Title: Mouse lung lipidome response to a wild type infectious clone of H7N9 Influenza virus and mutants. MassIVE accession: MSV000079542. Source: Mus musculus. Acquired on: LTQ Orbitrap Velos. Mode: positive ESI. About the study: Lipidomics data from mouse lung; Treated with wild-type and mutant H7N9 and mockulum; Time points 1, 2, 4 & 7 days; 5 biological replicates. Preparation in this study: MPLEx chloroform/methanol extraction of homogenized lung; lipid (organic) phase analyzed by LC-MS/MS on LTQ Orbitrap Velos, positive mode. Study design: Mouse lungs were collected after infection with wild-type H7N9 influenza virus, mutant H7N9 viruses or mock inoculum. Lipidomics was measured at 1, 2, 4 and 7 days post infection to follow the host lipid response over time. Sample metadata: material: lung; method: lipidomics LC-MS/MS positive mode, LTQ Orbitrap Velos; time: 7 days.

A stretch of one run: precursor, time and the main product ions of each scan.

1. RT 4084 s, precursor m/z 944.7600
masses: [928.567,927.774,909.844,817.730,673.570,672.606,671.532,670.621,651.632,649.550,647.527,645.608,627.538,626.580,625.549,624.571,623.547,622.555,621.604,601.573,600.598,599.555,598.547,597.515,595.564,337.229,315.306,314.346,313.258,312.207,311.295,295.265,294.283,293.253,269.308,268.134]
heights: [3,100,7,1,2,1,6,3,3,18,16,1,2,2,39,25,22,7,5,4,2,29,26,19,2,3,2,4,7,3,4,1,1,2,1,1]

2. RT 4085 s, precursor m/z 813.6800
masses: [795.733,795.008,754.585,753.675,628.574,627.545,183.994]
heights: [26,2,3,4,23,2,100]

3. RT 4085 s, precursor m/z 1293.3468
masses: [1276.238,1263.992,1262.372,1261.405,1040.235,1039.164,978.480,977.516,905.338,830.253,756.421,755.428,683.152,607.861,534.237,533.322,519.310,505.056,504.148,503.194,459.151,445.161,431.132,430.087,429.229,416.210,371.159,357.085,356.080,355.066,327.023,326.009,325.117,313.111,311.121,280.987]
heights: [34,30,66,76,22,32,65,44,52,33,23,24,39,30,36,25,52,24,28,25,34,24,22,38,37,29,49,38,24,98,35,21,28,42,100,30]

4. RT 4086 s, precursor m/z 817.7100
masses: [800.702,799.789,798.901,600.535,576.610,575.536,572.654,550.500,549.498,546.574,544.487,543.531,496.497,495.489,186.065,185.010,184.008]
heights: [10,19,7,1,3,1,1,10,6,1,2,2,5,5,4,14,100]

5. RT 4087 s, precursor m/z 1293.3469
masses: [1241.618,1197.101,1185.011,1184.303,1158.456,1158.207,1030.217,741.880,734.232,482.470,364.166,345.897,238.079,237.079,231.958,231.943,225.233,220.072,185.128,123.067]
heights: [5,6,7,10,14,8,7,7,6,5,5,5,18,100,4,5,7,5,5,5]

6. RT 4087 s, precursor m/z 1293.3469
masses: [1276.788,1275.216,1261.625,1260.210,1247.593,1245.216,1095.153,1038.522,978.443,977.792,965.267,904.340,830.382,829.569,756.355,755.423,682.286,666.518,609.309,608.301,607.354,533.091,504.149,459.208,446.242,445.248,429.190,385.342,371.094,356.189,355.115,341.126,327.942,326.027,311.153,281.121]
heights: [21,53,22,22,16,11,12,11,13,19,15,43,55,24,21,27,49,12,11,22,36,17,14,28,29,23,30,21,31,18,100,41,11,11,83,24]

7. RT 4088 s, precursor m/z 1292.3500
masses: [1275.020,1274.161,1260.384,1259.440,1258.815,1256.451,1249.250,1248.174,1246.455,1239.305,1232.287,1230.326,1190.298,1106.347,1087.901,977.486,903.396,829.281,755.244,698.625,681.175,607.191,533.267,519.198,503.177,459.259,445.221,429.117,385.130,371.106,355.095,341.007,339.375,325.055,311.104,281.074]
heights: [9,29,26,12,9,9,6,8,10,7,7,7,6,10,6,28,16,23,27,8,51,22,30,15,20,37,25,52,21,35,100,36,10,18,39,26]

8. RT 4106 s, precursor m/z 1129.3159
masses: [431.085,430.090,429.088,417.031,416.036,415.037,400.983,361.027,360.028,359.028,357.068,356.070,355.069,344.974,343.016,342.019,341.017,301.057,300.062,299.061,286.011,285.010,283.049,282.052,281.051,240.095,239.094,226.043,225.043,223.080,222.084,221.084,167.055,151.042,150.045,149.045]
heights: [7,7,12,8,9,13,12,18,20,68,30,33,94,14,16,19,42,15,22,66,9,37,9,16,63,9,38,10,67,13,19,100,22,11,10,87]

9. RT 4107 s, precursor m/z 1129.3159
masses: [475.005,430.091,429.088,418.993,416.039,415.036,401.982,400.985,360.029,359.029,356.071,355.070,344.976,342.019,341.018,326.966,300.062,299.062,295.103,286.010,285.010,282.052,281.051,266.998,240.095,239.095,226.043,225.043,222.085,221.084,209.011,207.032,167.055,150.043,149.045,147.066]
heights: [6,10,16,5,12,20,6,13,30,70,36,99,17,19,50,5,25,73,7,12,42,19,60,8,10,48,12,70,16,100,5,5,20,6,94,7]

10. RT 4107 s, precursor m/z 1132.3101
masses: [431.085,429.086,415.036,402.987,361.027,360.029,359.029,358.068,357.067,356.070,355.070,344.977,343.016,342.017,341.017,301.059,300.063,299.062,287.005,286.010,285.009,283.048,282.052,281.051,241.091,240.095,239.095,227.039,226.043,225.043,223.080,222.084,221.084,167.056,151.042,149.045]
heights: [15,10,14,11,46,34,51,15,63,49,66,13,30,25,26,43,34,55,13,12,30,26,28,44,12,17,40,18,18,64,24,32,98,17,14,100]

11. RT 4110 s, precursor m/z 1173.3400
masses: [1156.630,1155.458,1141.565,1137.800,1137.139,1113.693,1094.866,954.102,942.114,922.073,837.744,759.049,724.237,638.122,577.293,538.385,522.103,503.109,429.214,415.137,356.082,355.058,341.189,325.136,295.046]
heights: [37,100,46,37,49,29,87,19,44,44,21,30,22,34,24,47,44,50,8,18,80,76,46,68,26]

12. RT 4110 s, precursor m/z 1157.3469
masses: [1140.095,1122.563,1113.438,1112.770,1105.040,1100.045,1098.050,1088.288,1044.069,976.789,975.958,973.803,954.870,926.138,800.880,795.532,792.882,787.025,757.695,746.538,650.872,577.425,562.198,553.515,532.833,487.575,431.245,430.318,429.104,387.039,355.089,342.003,341.050,295.212,282.040,281.024]
heights: [79,16,32,53,51,14,29,45,26,39,36,27,23,27,31,20,19,18,28,22,13,54,19,15,22,15,24,39,100,15,47,24,25,17,28,55]

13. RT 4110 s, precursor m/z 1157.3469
masses: [1140.695,1139.103,1121.629,1112.911,1111.358,1104.075,1097.106,1091.953,1083.224,1081.630,1080.379,1067.484,1058.320,1027.612,1010.232,983.898,952.098,944.436,911.815,886.386,879.684,816.822,815.468,632.537,607.304,521.172,504.224,503.250,430.195,429.182,356.093,355.226,341.014,340.053,281.258,248.958]
heights: [100,74,47,66,13,29,57,30,18,26,16,15,24,16,15,13,34,20,16,11,11,43,15,38,11,11,31,88,50,48,32,67,14,31,20,12]

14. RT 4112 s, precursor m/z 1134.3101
masses: [1117.336,1116.711,1101.300,508.238,507.155,506.180,505.202,504.237,503.149,435.186,434.193,433.174,432.059,431.090,430.104,429.098,360.171,359.145,358.047,357.069,356.064,355.176,345.060,344.082,342.989,342.105,341.147,327.042,285.140,284.091,283.050,282.101,281.045,269.074,267.992,267.046]
heights: [12,8,8,9,22,19,22,8,9,10,10,53,64,100,36,42,8,27,39,79,44,49,12,16,36,14,20,10,9,14,24,11,22,10,11,11]

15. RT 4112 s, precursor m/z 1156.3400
masses: [1139.325,1138.201,1120.811,1112.532,1111.374,1110.432,1102.702,1096.829,1095.990,1092.126,1090.882,1082.043,1076.704,1071.329,1066.527,1060.987,1056.218,1037.979,1009.879,1006.917,989.210,950.084,885.677,877.851,842.206,753.948,583.401,577.293,505.411,503.121,429.168,355.079,345.058,325.930,281.115,266.957]
heights: [29,36,47,23,28,21,20,20,46,23,51,16,25,20,19,17,22,20,12,24,14,12,20,12,17,13,14,28,19,26,100,86,21,14,22,23]

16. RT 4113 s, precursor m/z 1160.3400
masses: [1143.495,1142.250,1125.497,1115.216,1106.349,1098.442,1041.913,945.859,943.083,908.212,899.109,857.165,799.540,795.838,651.099,586.515,553.568,507.297,506.497,475.096,443.286,432.141,431.118,430.335,429.199,401.237,374.451,358.229,357.090,355.040,343.996,341.037,281.128]
heights: [24,59,28,48,67,11,34,11,62,72,21,21,26,19,27,20,60,11,37,13,17,15,11,22,66,15,13,33,100,22,31,12,12]

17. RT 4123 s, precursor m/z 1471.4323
masses: [1428.266,1423.575,1422.937,1421.524,1409.334,1201.283,1152.340,1053.360,1052.394,897.728,873.464,869.462,849.803,600.715,599.531]
heights: [7,100,33,14,4,8,4,11,6,5,35,3,8,11,44]

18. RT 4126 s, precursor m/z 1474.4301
masses: [1425.530,1424.593,1423.711,1203.358,1202.220,1168.239,980.350,901.611,900.561,897.731,875.545,874.378,873.619,871.421,627.454,625.692,604.546,601.669,599.505]
heights: [100,18,11,7,14,3,3,5,6,3,86,29,30,12,7,7,6,25,31]

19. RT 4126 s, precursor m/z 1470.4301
masses: [1422.696,1421.567,1410.714,1410.042,1397.388,1352.477,1220.118,1199.286,1124.622,1006.766,896.732,819.615,557.665]
heights: [9,100,22,20,10,22,20,40,5,3,17,8,8]

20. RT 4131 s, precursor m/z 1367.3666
masses: [1350.296,1324.728,1308.338,1274.086,942.148,429.254,356.260,311.095]
heights: [100,63,43,11,74,28,34,18]

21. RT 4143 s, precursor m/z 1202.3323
masses: [475.001,430.090,429.088,418.994,416.037,415.037,401.984,400.984,360.029,359.029,356.071,355.070,345.975,344.977,342.018,341.018,300.062,299.062,295.105,286.010,285.010,282.052,281.051,267.000,240.096,239.095,226.042,225.043,222.084,221.084,209.012,207.032,167.055,150.044,149.045,147.066]
heights: [6,7,14,7,13,26,6,16,31,71,37,80,7,15,21,52,20,90,6,9,42,18,64,7,8,43,13,70,19,100,5,6,19,7,84,7]

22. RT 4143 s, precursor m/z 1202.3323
masses: [1158.664,534.970,503.108,489.056,475.004,460.949,429.088,418.995,415.037,400.985,359.029,355.070,344.976,342.997,341.018,339.037,326.966,324.986,313.116,299.062,295.103,285.010,283.030,281.051,268.979,266.999,265.020,239.095,227.022,225.043,221.084,209.011,207.032,167.055,149.045,147.066]
heights: [2,1,1,1,8,3,20,8,34,15,87,94,20,2,57,1,5,5,1,90,7,48,3,73,3,8,2,48,3,74,100,6,7,19,81,6]

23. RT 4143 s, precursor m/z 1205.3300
masses: [1188.412,1187.539,1172.321,1171.683,950.237,506.218,505.110,504.114,503.106,432.057,431.099,430.091,429.105,416.147,415.038,358.052,357.067,356.051,355.098,343.952,342.964,342.007,341.068,327.009,326.057,325.066,284.045,283.039,281.996,280.998,269.040,267.996,266.926,265.083,251.013,248.990]
heights: [30,13,21,10,6,26,38,62,49,31,82,100,92,7,7,12,48,59,82,9,35,37,50,16,10,19,7,21,37,68,7,7,15,10,8,7]

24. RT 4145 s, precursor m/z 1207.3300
masses: [1190.254,1188.998,1174.385,1173.450,579.339,507.188,506.225,505.148,504.277,503.254,434.152,433.185,432.198,431.115,430.189,429.164,415.193,359.121,358.146,357.073,356.174,355.217,345.067,344.193,343.024,342.135,341.048,327.081,325.085,299.097,284.053,283.042,282.050,281.079,269.163,267.043]
heights: [33,13,20,20,8,25,32,57,23,28,14,27,60,100,73,64,11,14,31,41,38,45,7,10,32,23,45,20,11,8,12,51,25,54,9,9]

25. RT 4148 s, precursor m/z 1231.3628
masses: [1215.196,1214.343,1213.179,1195.471,1187.304,1186.318,1114.270,1100.131,1084.416,1034.457,1024.222,1004.469,979.780,767.857,728.528,667.409,504.271]
heights: [29,100,28,35,13,6,25,42,11,12,31,12,72,16,54,14,15]

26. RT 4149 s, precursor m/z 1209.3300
masses: [1192.361,1191.138,1176.358,1175.104,508.123,507.167,506.214,505.192,504.223,434.198,433.183,432.157,431.078,430.156,429.162,373.267,359.109,358.114,357.085,356.109,355.102,345.032,344.091,342.982,342.100,341.101,329.005,328.026,327.086,285.215,284.087,283.063,282.010,281.073,268.071,267.038]
heights: [47,13,28,22,18,46,20,38,25,33,56,59,100,56,38,13,23,53,68,30,29,20,37,57,31,14,20,15,20,14,37,65,29,24,30,22]

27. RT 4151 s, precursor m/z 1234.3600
masses: [1218.163,1216.413,1201.212,1188.418,1178.084,1174.217,1172.424,1155.421,1145.483,1138.161,1060.207,981.011,951.771,905.845,896.845,868.372,856.873,837.805,666.537,637.036,627.480,577.538,504.207,473.363,407.412,403.317,401.273,399.184,355.011,327.672,325.049,280.908]
heights: [29,100,13,39,27,58,29,19,38,28,77,19,34,27,25,26,14,28,19,19,24,15,33,9,9,9,14,17,23,14,70,28]

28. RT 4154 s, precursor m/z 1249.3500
masses: [1232.389,1231.350,1190.676,1189.207,1081.240,1065.463,626.638,549.370,445.219,430.203,415.044]
heights: [7,100,12,10,30,29,4,11,10,19,10]

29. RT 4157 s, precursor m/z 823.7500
masses: [806.766,805.692,788.807,765.662,764.644,640.734,606.636,605.622,604.567,580.628,579.577,578.530,577.534,576.570,575.620,567.611,553.414,552.545,551.538,550.552,549.542,548.553,547.547,527.423,526.508,525.525,524.500,523.526,522.504,521.559,264.245,263.245]
heights: [38,10,4,1,11,1,9,8,3,7,8,68,66,31,5,1,1,57,69,100,81,41,11,1,41,52,53,45,21,6,2,2]

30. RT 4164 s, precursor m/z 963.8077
masses: [946.927,946.242,935.064,928.912,927.913,918.945,904.893,903.716,886.788,878.821,875.721,694.525,693.588,690.550,683.600,681.500,663.597,659.588,644.127,642.662,641.654,640.440,635.696,634.835,630.782,626.688,625.653,624.494,618.651,617.542,616.606,615.670,603.729,602.615,601.590,339.204]
heights: [100,57,5,35,6,5,7,8,5,7,5,8,13,5,6,6,7,20,7,17,8,11,17,6,7,8,5,11,8,11,8,6,5,12,8,6]

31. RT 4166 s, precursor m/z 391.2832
masses: [374.280,373.277,355.336,333.360,331.300,317.286,299.346,293.303,289.216,279.731,279.089,260.999,233.051,166.994,149.000,113.095]
heights: [1,13,1,1,1,5,2,2,2,5,96,25,2,22,100,34]

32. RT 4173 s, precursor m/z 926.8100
masses: [911.604,910.715,909.853,909.026,908.288,891.769,881.838,741.884,671.730,669.726,653.612,652.730,651.580,650.852,649.645,647.591,645.615,629.655,628.696,627.614,626.625,625.593,624.588,623.566,607.640,606.630,605.652,604.615,603.688,602.607,601.697,599.691,579.654,578.796,288.282,286.228]
heights: [1,5,100,10,3,7,4,1,2,2,2,2,2,2,2,4,6,5,7,12,12,8,3,2,4,10,27,27,27,12,4,2,3,2,3,2]

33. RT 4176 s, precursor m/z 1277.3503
masses: [1261.464,1260.728,1245.243,1039.058,1023.184,948.242,579.200,578.201,577.088,505.152,504.153,503.110,431.093,430.086,429.117,417.108,416.134,415.027,369.185,357.120,356.122,355.052,343.076,342.055,341.040,327.019,326.080,324.905,299.022,295.087,283.046,282.151,281.045,268.058,267.031,265.045]
heights: [6,5,9,3,4,3,5,6,6,34,29,59,36,52,98,9,5,12,5,38,40,100,13,14,40,19,8,14,3,7,11,5,46,3,10,6]

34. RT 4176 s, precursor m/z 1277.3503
masses: [1260.271,1244.301,1243.416,1242.412,1038.357,1037.456,1022.324,1021.263,1020.582,726.222,578.291,577.148,504.079,503.019,430.089,429.077,416.124,415.001,370.266,369.132,356.881,356.082,355.097,342.000,340.979,328.027,326.931,326.041,325.008,295.187,285.105,281.973,281.004,268.030,267.005,264.961]
heights: [10,9,5,2,1,1,2,2,2,3,2,4,30,49,36,80,6,9,1,4,2,36,100,13,36,3,8,5,9,3,1,15,40,3,8,4]

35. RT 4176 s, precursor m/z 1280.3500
masses: [1247.443,1246.691,1025.187,580.309,579.067,507.254,506.139,505.071,504.156,503.199,432.084,431.065,430.058,429.049,418.038,417.113,415.081,359.183,358.122,357.113,356.019,355.025,343.995,343.054,341.970,341.015,328.894,327.029,326.134,325.069,295.286,283.994,283.057,282.001,281.037,266.998]
heights: [22,16,11,13,9,15,25,61,29,38,31,67,76,67,6,13,13,22,19,87,69,100,6,19,32,39,9,12,7,14,9,15,22,23,53,8]

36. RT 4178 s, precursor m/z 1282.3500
masses: [1265.467,1249.439,1248.622,1247.839,580.238,508.094,507.116,506.160,505.163,504.201,503.269,433.189,432.075,431.100,430.262,429.151,418.127,417.136,359.157,358.159,357.102,356.098,355.028,344.107,343.161,342.082,341.124,328.978,327.965,327.070,324.998,285.005,284.093,283.179,282.111,281.122]
heights: [17,29,11,9,11,10,30,41,46,14,15,40,78,100,39,48,11,10,28,31,82,62,66,13,33,22,16,11,11,10,11,11,20,32,13,32]

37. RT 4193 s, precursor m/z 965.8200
masses: [948.887,947.996,930.909,930.213,911.179,906.142,783.757,692.754,683.681,668.971,667.756,666.632,665.578,661.688,659.716,650.728,649.475,644.592,637.597,628.774,627.652,624.661,620.610,619.720,617.662,616.728,606.008,604.660,603.737,600.568,578.530,577.479,537.640,351.375,339.370,241.300]
heights: [100,30,37,4,4,6,4,4,4,5,4,32,17,6,5,8,14,13,4,4,6,7,17,11,7,5,5,31,19,3,8,4,3,3,4,4]

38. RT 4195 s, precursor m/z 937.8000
masses: [921.812,920.869,920.154,902.812,664.643,652.698,650.662,649.592,642.608,640.615,639.610,638.560,637.549,636.649,635.647,625.953,624.663,623.683,618.609,617.626,616.610,615.592,614.702,612.705,604.594,603.620,602.631,592.621,591.718,590.683,589.657,339.391,313.334,299.312,281.303]
heights: [2,100,7,6,2,2,4,2,1,8,3,14,5,3,1,1,5,2,4,2,22,13,1,2,24,13,2,6,3,6,4,2,1,1,1]

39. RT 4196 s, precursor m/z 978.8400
masses: [978.840,963.427,961.871,960.840,943.895,705.696,697.553,694.514,693.515,681.696,680.705,679.698,678.589,677.651,676.569,675.569,674.561,673.523,658.516,657.580,656.693,655.713,654.687,653.683,652.700,651.507,650.543,649.626,647.567,633.615,632.579,631.605,630.589,629.614,628.717,627.546]
heights: [100,2,64,9,5,3,4,16,7,3,2,6,4,3,2,3,10,4,3,12,15,11,7,3,3,4,21,13,4,5,12,12,7,5,4,4]

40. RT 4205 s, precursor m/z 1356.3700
masses: [1338.347,1296.239,1085.005,851.344,506.156,503.083,431.099,430.225,416.173,359.230,357.098,354.998,343.924,343.068,326.036]
heights: [26,53,31,24,25,17,100,60,45,24,30,77,56,22,13]
